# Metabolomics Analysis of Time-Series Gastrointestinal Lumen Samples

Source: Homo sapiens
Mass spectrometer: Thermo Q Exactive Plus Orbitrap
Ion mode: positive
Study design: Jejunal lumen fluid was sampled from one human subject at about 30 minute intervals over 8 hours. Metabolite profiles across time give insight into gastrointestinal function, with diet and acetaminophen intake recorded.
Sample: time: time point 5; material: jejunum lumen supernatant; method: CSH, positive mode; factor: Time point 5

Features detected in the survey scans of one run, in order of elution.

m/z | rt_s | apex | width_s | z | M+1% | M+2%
264.929 | 488 | 9.8e4 | 3 | - | - | -
602.862 | 489 | 1.2e5 | 2 | - | - | -
292.227 | 489 | 1.2e5 | 3 | - | - | -
242.926 | 490 | 1.0e5 | 4 | - | - | -
878.709 | 491 | 2.5e5 | 5 | 1 | 65 | -
649.519 | 491 | 1.2e5 | 3 | - | - | -
196.221 | 491 | 1.0e5 | 5 | - | - | -
456.858 | 491 | 1.0e5 | 6 | - | - | -
214.148 | 492 | 7.4e5 | 10 | - | - | -
466.887 | 492 | 1.9e5 | 85 | - | - | -
213.228 | 492 | 1.6e5 | 8 | - | - | -
140.069 | 492 | 1.0e5 | 8 | - | - | -
125.108 | 493 | 5.0e5 | 138 | 1 | 7 | -
217.105 | 493 | 3.0e5 | 76 | - | - | -
196.159 | 493 | 1.7e5 | 5 | - | - | -
414.870 | 493 | 1.2e5 | 7 | - | - | -
284.911 | 493 | 1.2e5 | 10 | - | - | -
448.352 | 493 | 9.8e4 | 6 | - | - | -
140.998 | 493 | 1.2e5 | 14 | - | - | -
214.065 | 494 | 2.0e5 | 8 | - | - | -
297.263 | 494 | 1.3e5 | 15 | - | - | -
626.351 | 494 | 1.3e5 | 3 | - | - | -
199.181 | 494 | 1.0e5 | 12 | - | - | -
199.183 | 494 | 9.7e4 | 7 | - | - | -
214.035 | 495 | 7.2e5 | 6 | - | - | -
196.181 | 495 | 1.7e5 | 10 | - | - | -
462.875 | 495 | 9.9e4 | 3 | - | - | -
304.262 | 495 | 1.4e5 | 6 | - | - | -
215.106 | 495 | 1.2e5 | 12 | - | - | -
214.120 | 495 | 1.2e5 | 5 | - | - | -
448.352 | 496 | 1.2e5 | 3 | - | - | -
663.535 | 496 | 2.1e5 | 4 | 1 | 24 | -
647.561 | 497 | 7.2e5 | 5 | 1 | 45 | 6
592.833 | 497 | 9.8e4 | 3 | - | - | -
196.162 | 497 | 1.4e5 | 2 | - | - | -
232.115 | 498 | 1.1e5 | 14 | - | - | -
702.865 | 498 | 1.0e5 | 8 | - | - | -
214.064 | 499 | 1.6e5 | 3 | - | - | -
556.862 | 500 | 1.8e5 | 11 | - | - | -
178.123 | 501 | 1.2e5 | 3 | - | - | -
